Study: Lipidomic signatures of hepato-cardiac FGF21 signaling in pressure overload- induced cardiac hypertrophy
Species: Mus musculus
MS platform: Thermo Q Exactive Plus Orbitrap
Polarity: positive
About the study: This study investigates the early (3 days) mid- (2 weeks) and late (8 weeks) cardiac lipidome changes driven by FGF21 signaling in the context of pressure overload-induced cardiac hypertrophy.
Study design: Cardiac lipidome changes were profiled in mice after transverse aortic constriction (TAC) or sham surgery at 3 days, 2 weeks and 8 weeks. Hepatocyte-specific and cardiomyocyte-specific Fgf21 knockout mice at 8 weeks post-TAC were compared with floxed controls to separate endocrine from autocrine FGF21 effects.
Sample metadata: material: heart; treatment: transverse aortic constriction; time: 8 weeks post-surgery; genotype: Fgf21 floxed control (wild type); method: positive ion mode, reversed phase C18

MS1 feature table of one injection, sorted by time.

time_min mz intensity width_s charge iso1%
2.78 202.1188 6.6e5 166 - -
2.78 321.2536 5.9e5 218 - -
2.78 212.1475 5.7e5 205 - -
2.78 267.2290 5.7e5 45 - -
2.78 307.2128 5.0e5 245 - -
2.78 187.1079 4.8e5 104 - -
2.78 319.2492 4.8e5 94 - -
2.78 228.1344 4.7e5 62 - -
2.78 265.1659 4.6e5 142 - -
2.78 245.1760 4.5e5 78 - -
2.78 279.1815 4.4e5 81 - -
2.78 233.1286 4.4e5 17 - -
2.78 313.2121 4.3e5 19 - -
2.78 211.1555 4.3e5 61 - -
2.78 170.1289 4.2e5 89 - -
2.78 198.1967 4.2e5 42 - -
2.78 295.2603 4.2e5 28 - -
2.78 283.2379 3.9e5 80 - -
2.78 702.6232 3.8e5 15 - -
2.78 308.1967 3.6e5 15 - -
2.81 280.2211 3.5e5 54 - -
2.87 263.1946 3.4e5 34 - -
2.87 320.2808 3.4e5 11 - -
2.90 331.2492 3.6e5 13 - -
3.00 272.1757 3.4e5 17 - -
3.09 159.1210 3.3e5 19 - -
3.09 160.0970 3.3e5 13 - -
3.13 617.4670 4.6e5 15 - -
3.13 151.1120 4.4e5 37 - -
3.15 543.3834 4.3e5 49 - -
3.15 661.4934 3.7e5 47 - -
3.15 880.6215 3.6e5 11 - -
3.18 202.1802 4.4e5 7 - -
3.18 180.1578 4.1e5 69 - -
3.18 682.6544 4.0e5 17 - -
3.18 283.2379 3.6e5 17 - -
3.21 253.2103 5.3e5 112 - -
3.25 236.2121 4.4e5 85 - -
3.25 157.0973 4.3e5 90 - -
3.25 264.1819 4.3e5 11 - -
3.25 188.1647 4.1e5 31 - -
3.28 161.1155 5.5e5 269 - -
3.28 702.6232 5.1e5 64 - -
3.28 236.1396 4.0e5 47 - -
3.31 279.2371 5.3e5 302 - -
3.34 285.3344 4.6e5 32 - -
3.37 701.6198 1.1e6 84 - -
3.37 340.3937 6.1e5 192 - -
3.37 304.2019 4.1e5 58 - -
3.41 303.2542 6.2e5 293 - -
3.41 209.2014 3.6e5 7 - -
3.43 265.2100 4.2e5 39 - -
3.46 290.1862 5.2e5 273 - -
3.46 202.1803 4.6e5 32 - -
3.46 280.2382 4.4e5 13 - -
3.46 236.2120 4.4e5 7 - -
3.49 263.1946 4.4e5 15 - -
3.49 241.1658 4.1e5 41 - -
3.53 162.1121 6.0e5 137 - -
3.53 228.1497 4.2e5 153 - -
3.56 186.1279 4.6e5 122 - -
3.56 233.1286 3.8e5 11 - -
3.56 661.4934 3.7e5 30 - -
3.59 308.1968 5.0e5 28 - -
3.59 178.0865 4.6e5 228 - -
3.59 817.7234 4.3e5 41 - -
3.59 170.1289 3.8e5 24 - -
3.62 291.2066 5.2e5 229 - -
3.62 256.1908 5.0e5 196 - -
3.62 152.0708 3.8e5 17 - -
3.62 705.5196 3.6e5 13 - -
3.66 170.1371 4.9e5 258 - -
3.66 242.1499 4.2e5 73 - -
3.66 272.2121 3.9e5 24 - -
3.72 218.1542 4.6e5 107 - -
3.72 275.1753 4.4e5 51 - -
3.77 265.2101 5.0e5 24 - -
3.81 162.1124 6.3e5 64 - -
3.84 293.1858 5.2e5 188 - -
3.84 187.1078 3.8e5 39 - -
3.87 681.6512 8.5e5 171 - -
3.87 335.2440 3.9e5 11 - -
3.97 198.1967 4.0e5 20 - -
4.00 252.1787 4.7e5 125 - -
4.00 197.1844 4.1e5 11 - -
4.02 192.1232 8.3e5 258 - -
4.02 222.1678 7.4e5 15 - -
4.02 557.3990 5.9e5 186 - -
4.02 263.1947 5.7e5 23 - -
4.02 163.0868 5.1e5 62 - -
4.02 224.1869 4.8e5 260 - -
4.02 285.1808 4.8e5 175 - -
4.02 283.2379 4.8e5 86 - -
4.02 228.1497 4.8e5 49 - -
4.02 243.1856 4.8e5 310 - -
4.02 275.1754 4.3e5 19 - -
4.06 322.2125 5.4e5 246 - -
4.06 178.1076 4.8e5 253 - -
4.06 310.2124 4.7e5 58 - -
4.06 285.3344 4.4e5 36 - -
4.06 236.2121 4.3e5 17 - -
4.15 319.2492 5.4e5 56 - -
4.15 304.2383 5.1e5 246 - -
4.15 321.2760 4.9e5 193 - -
4.15 279.1815 4.7e5 36 - -
4.15 180.1578 4.1e5 11 - -
4.18 193.1611 4.7e5 39 - -
4.18 233.1286 4.3e5 47 - -
4.18 171.1574 4.2e5 15 - -
4.18 151.1120 4.0e5 10 - -
4.34 293.2446 5.2e5 90 - -
4.34 245.1941 5.2e5 139 - -
4.37 291.2542 5.8e5 362 - -
4.37 285.2365 5.5e5 260 - -
4.37 152.1265 5.1e5 144 - -
4.37 275.1866 4.9e5 60 - -
4.40 263.1946 4.4e5 28 - -
4.40 259.1652 4.4e5 32 - -
4.43 238.1074 5.0e5 207 - -
4.43 218.1542 4.9e5 69 - -
4.43 256.1655 4.2e5 17 - -
4.43 202.1803 3.8e5 12 - -
4.53 193.0973 4.2e5 54 - -
4.53 198.1967 4.0e5 15 - -
4.56 285.1808 4.9e5 49 - -
4.56 661.4937 4.8e5 17 - -
4.59 211.1555 4.6e5 21 - -
4.62 268.2382 5.1e5 101 - -
4.62 307.2015 4.6e5 162 - -
4.65 241.1659 4.4e5 47 - -
4.68 162.1120 5.7e5 31 - -
4.68 223.1555 5.0e5 254 - -
4.68 317.2335 4.8e5 237 - -
4.68 256.1908 4.7e5 76 - -
4.68 285.3344 4.6e5 51 - -
4.68 157.0973 4.1e5 20 - -
4.71 202.1188 4.8e5 77 - -
4.71 304.2019 4.4e5 32 - -
4.78 826.5366 9.7e5 9 - -
4.78 283.2015 5.1e5 194 - -
4.78 331.2492 4.9e5 80 - -
4.78 265.2100 4.8e5 13 - -
4.78 242.1499 4.4e5 17 - -
4.78 265.1658 4.3e5 26 - -
4.78 209.2013 3.8e5 17 - -
4.81 864.5906 1.0e6 9 - -
4.81 296.2331 6.4e5 323 - -
4.81 320.2808 4.6e5 105 - -
5.03 868.5258 5.5e5 10 - -
5.06 173.1076 5.4e5 42 - -
5.06 265.1659 4.9e5 32 - -
5.06 245.1940 4.6e5 23 - -
5.06 319.2492 4.5e5 20 - -
5.06 178.1076 4.5e5 23 - -
5.09 269.1760 5.1e5 284 - -
5.09 261.2154 4.9e5 70 - -
5.09 279.1815 4.0e5 13 - -
5.12 186.1239 1.2e6 49 - -
5.12 209.1761 5.5e5 41 - -
5.12 320.2445 5.1e5 237 - -
5.15 244.2020 5.7e5 24 - -
5.15 309.2172 4.7e5 11 - -
5.15 283.2379 3.9e5 17 - -
5.15 262.1550 3.9e5 11 - -
5.15 187.1232 3.8e5 13 - -
5.18 162.1125 5.6e5 21 - -
5.18 282.2175 4.0e5 17 - -
5.25 800.7253 7.8e5 39 - -
5.25 162.1028 4.0e5 25 - -
5.28 281.2222 5.1e5 53 - -
5.31 828.5528 8.7e5 8 - -
5.31 302.2226 5.2e5 30 - -
5.31 180.1133 4.9e5 70 - -
5.31 268.2382 4.2e5 22 - -
5.34 963.6450 1.2e6 7 - -
5.34 320.2808 4.8e5 28 - -
5.34 285.1809 4.5e5 19 - -
5.34 236.1397 4.2e5 15 - -
5.38 185.2013 5.6e5 26 - -
5.38 253.2103 4.9e5 74 - -
5.40 152.1265 4.5e5 39 - -
5.43 778.5382 6.7e5 9 - -
5.43 307.2128 4.6e5 26 - -
5.46 294.2651 5.4e5 286 - -
5.46 309.2284 5.3e5 70 - -
5.50 836.5952 5.7e5 309 - -
5.50 216.1497 5.4e5 22 - -
5.50 293.1971 4.7e5 20 - -
5.56 317.2336 4.7e5 27 - -
5.56 304.2383 4.6e5 61 - -
5.56 396.3321 4.5e5 62 - -
5.56 241.1659 4.2e5 11 - -
5.59 271.1652 5.1e5 28 - -
5.59 252.1809 4.9e5 27 - -
5.63 880.6225 5.9e5 12 - -
5.63 792.5698 5.2e5 22 - -
5.63 253.2386 5.2e5 28 - -
5.66 208.1334 1.2e6 47 - -
5.66 229.1741 1.2e6 53 - -
5.66 244.2019 5.0e5 11 - -
5.66 223.1554 4.5e5 21 - -
5.69 882.6016 9.0e5 15 - -
5.69 162.1125 5.3e5 63 - -
5.69 245.1941 4.8e5 19 - -
5.69 661.4935 4.4e5 23 - -
5.69 319.2492 4.3e5 24 - -
5.72 255.1815 5.4e5 26 - -
5.72 294.1811 4.6e5 11 - -
5.72 208.1527 4.4e5 27 - -
5.75 285.3344 4.8e5 65 - -
5.75 187.1231 4.7e5 68 - -
5.85 201.7637 8.7e5 10 - -
5.85 226.1202 8.2e5 10 - -
5.85 166.0628 7.8e5 10 - -
5.88 1033.7337 8.8e5 14 1 53
5.88 1027.7227 7.0e5 21 - -
5.88 765.5627 6.1e5 8 - -
5.91 864.6236 9.8e5 14 - -
5.91 820.5846 5.2e5 8 - -
5.95 385.2737 1.2e6 12 - -
5.95 756.5554 8.7e5 25 - -
5.95 302.2225 5.7e5 33 - -
5.97 742.5748 4.8e5 7 - -
6.00 271.1651 4.8e5 37 - -
6.04 854.5668 1.1e6 10 - -
6.04 333.2761 5.8e5 31 - -
6.07 291.2066 5.3e5 17 - -
6.07 207.1686 5.2e5 35 - -
6.07 237.1234 5.1e5 33 - -
6.07 209.1761 4.9e5 17 - -
6.10 173.1286 5.3e5 33 - -
6.10 178.1591 5.1e5 14 - -
6.10 314.2225 4.5e5 17 - -
6.10 269.1759 4.3e5 15 - -
6.10 154.1421 4.2e5 19 - -
6.10 243.1857 4.2e5 19 - -
6.10 338.3415 4.1e5 12 - -
6.10 245.1941 4.0e5 15 - -
6.14 177.1467 1.1e6 37 - -
6.14 895.6184 7.6e5 8 - -
6.14 271.2208 6.6e5 25 - -
6.14 311.1963 6.0e5 19 - -
6.14 253.2216 5.6e5 17 - -
6.14 250.1549 5.2e5 41 - -
6.14 261.1233 5.1e5 21 - -
6.14 283.1652 5.1e5 13 - -
6.14 271.2016 5.1e5 19 - -
6.14 152.1435 4.8e5 17 - -
6.14 213.1679 4.8e5 21 - -
6.14 238.1073 4.6e5 12 - -
6.14 276.1706 4.4e5 29 - -
6.14 279.1703 4.2e5 41 - -
6.14 163.0867 4.2e5 22 - -
6.14 249.1791 4.1e5 27 - -
6.14 307.2015 4.1e5 12 - -
6.14 320.2444 3.9e5 19 - -
6.14 320.2807 3.8e5 20 - -
6.17 176.1283 9.1e5 25 - -
6.17 186.1238 6.3e5 33 - -
6.17 180.1213 4.8e5 33 - -
6.17 185.2013 4.6e5 15 - -
6.17 290.1862 4.1e5 39 - -
6.20 800.7252 1.1e6 60 - -
6.20 831.5733 8.0e5 41 - -
6.20 200.1395 5.6e5 35 - -
6.20 216.1496 5.5e5 35 - -
6.20 261.2423 4.6e5 81 - -
6.20 255.1814 4.4e5 35 - -
6.24 685.6249 1.1e6 68 1 43
6.24 911.5771 7.6e5 14 - -
6.24 792.7158 5.5e5 10 - -
6.26 786.5036 7.9e5 12 - -
6.33 804.5533 5.6e5 18 - -
6.40 760.5301 1.2e6 10 1 50
6.40 768.5928 1.1e6 10 1 49
6.40 253.2216 4.2e5 10 - -
6.43 241.1658 3.8e5 18 - -
6.46 150.1026 3.2e5 12 - -
6.46 256.1906 3.2e5 14 - -
6.49 880.5909 1.3e6 8 - -
6.56 226.1203 7.1e5 20 - -
6.59 979.7235 6.6e5 10 - -
6.62 985.7340 4.6e5 10 - -
6.62 289.2022 3.7e5 22 - -
6.66 396.3320 4.3e5 18 - -
6.69 189.1023 3.5e5 29 - -
6.72 152.0707 3.9e5 27 - -
6.72 171.1129 3.8e5 18 - -
6.75 909.6344 1.2e6 13 1 62
6.75 222.1680 6.4e5 23 - -
6.79 185.1730 5.6e5 64 - -
6.79 262.1995 4.3e5 19 - -
6.82 185.2013 5.0e5 39 - -
6.82 281.2222 4.9e5 15 - -
6.85 266.2226 1.2e6 63 - -
6.85 748.5447 6.2e5 27 - -
6.85 152.1435 5.8e5 39 - -
6.88 207.1687 4.8e5 19 - -
6.88 266.1386 4.8e5 33 - -
6.88 154.1421 4.8e5 41 - -
6.88 162.1119 4.6e5 31 - -
6.88 275.1753 4.0e5 27 - -
6.91 625.5200 9.6e5 9 - -
6.91 271.1652 5.4e5 61 - -
6.91 245.1941 4.8e5 45 - -
6.91 340.3937 4.6e5 15 - -
6.94 303.2179 6.3e5 63 - -
6.94 162.1124 5.1e5 38 - -
6.94 320.2445 4.8e5 13 - -
6.94 253.2386 4.6e5 13 - -
6.94 283.2380 4.2e5 17 - -
6.97 279.1703 5.9e5 55 - -
6.97 157.1700 5.3e5 29 - -
6.97 285.3344 4.8e5 33 - -
6.97 163.0868 4.1e5 21 - -
7.01 241.1547 7.5e5 63 - -
7.01 237.1235 5.3e5 164 - -
7.04 575.5040 1.0e6 8 - -
7.07 692.5602 1.2e6 11 - -
7.07 526.2938 1.2e6 15 - -
7.07 164.1265 1.0e6 106 - -
7.11 770.5104 1.3e6 13 1 47
7.11 220.1526 5.8e5 30 - -
7.11 256.1908 4.3e5 28 - -
7.13 291.2066 4.9e5 61 - -
7.16 816.7197 9.9e5 44 1 54
7.16 860.6175 8.4e5 28 - -
7.16 236.1869 8.1e5 65 - -
7.16 271.2016 5.7e5 81 - -
7.16 293.1971 4.8e5 15 - -
7.19 893.6390 1.0e6 9 - -
7.19 268.1655 6.7e5 63 - -
7.19 266.1975 6.6e5 61 - -
7.19 249.1791 6.1e5 51 - -
7.19 242.2056 5.8e5 59 - -
7.19 183.1212 4.6e5 32 - -
7.19 209.1843 4.6e5 28 - -
7.19 321.2761 4.4e5 53 - -
7.23 857.6392 9.3e5 8 - -
7.23 244.1656 8.8e5 59 - -
7.23 314.2226 5.7e5 78 - -
7.23 173.1076 5.2e5 34 - -
7.23 290.1862 4.8e5 28 - -
7.23 261.2424 4.8e5 15 - -
7.26 164.1184 1.2e6 81 - -
7.26 207.1857 1.2e6 67 - -
7.26 528.4114 1.2e6 83 - -
7.26 633.5250 1.2e6 8 - -
7.26 297.2172 9.7e5 67 - -
7.26 238.2025 8.9e5 53 - -
7.26 627.5358 8.3e5 8 - -
7.29 245.1649 1.3e6 81 - -
7.29 231.1493 1.2e6 61 - -
7.29 219.1605 9.0e5 65 - -
7.29 718.5755 8.5e5 27 - -
7.29 681.6514 7.8e5 65 - -
7.29 941.6601 7.1e5 8 - -
7.29 295.2128 6.7e5 57 - -
7.29 303.2542 6.1e5 77 - -
7.29 280.1655 5.8e5 36 - -
7.29 180.1133 5.8e5 79 - -
7.29 269.1760 5.1e5 38 - -
7.29 304.2383 4.2e5 19 - -
7.32 240.2070 1.2e6 67 - -
7.32 301.2386 1.1e6 79 - -
7.32 211.1917 9.0e5 65 - -
7.32 261.1598 8.6e5 63 - -
7.32 187.1524 8.5e5 104 - -
7.32 200.1396 7.3e5 53 - -
7.32 271.2208 7.2e5 59 - -
7.32 216.1497 5.5e5 32 - -
7.32 322.2125 5.5e5 21 - -
7.32 309.2284 5.3e5 59 - -
7.32 294.1812 5.2e5 51 - -
7.32 276.1706 4.9e5 51 - -
7.32 279.1814 4.3e5 11 - -
7.36 233.1842 1.3e6 67 - -
7.36 308.2331 1.2e6 61 - -
7.36 218.1733 9.4e5 65 - -
7.36 267.1702 8.2e5 65 - -
7.36 333.2761 7.0e5 59 - -
7.36 283.1652 6.0e5 75 - -
7.36 296.2331 5.7e5 118 - -
7.36 155.1544 5.2e5 147 - -
7.36 293.2446 5.1e5 46 - -
7.36 197.2014 4.6e5 7 - -
7.36 252.1820 4.5e5 22 - -
7.39 186.1239 1.1e6 42 - -
7.39 294.2174 1.0e6 63 - -
7.39 176.1283 9.8e5 77 - -
7.39 814.5601 7.4e5 17 - -
7.39 209.1761 5.0e5 39 - -
7.39 157.1700 4.7e5 13 - -
7.42 768.5458 1.2e6 15 - -
7.42 226.1550 9.4e5 61 - -
7.42 205.1530 7.3e5 46 - -
7.42 292.2383 6.3e5 63 - -
7.42 283.2128 5.9e5 30 - -
7.42 225.1234 5.7e5 55 - -
7.42 193.1450 5.5e5 40 - -
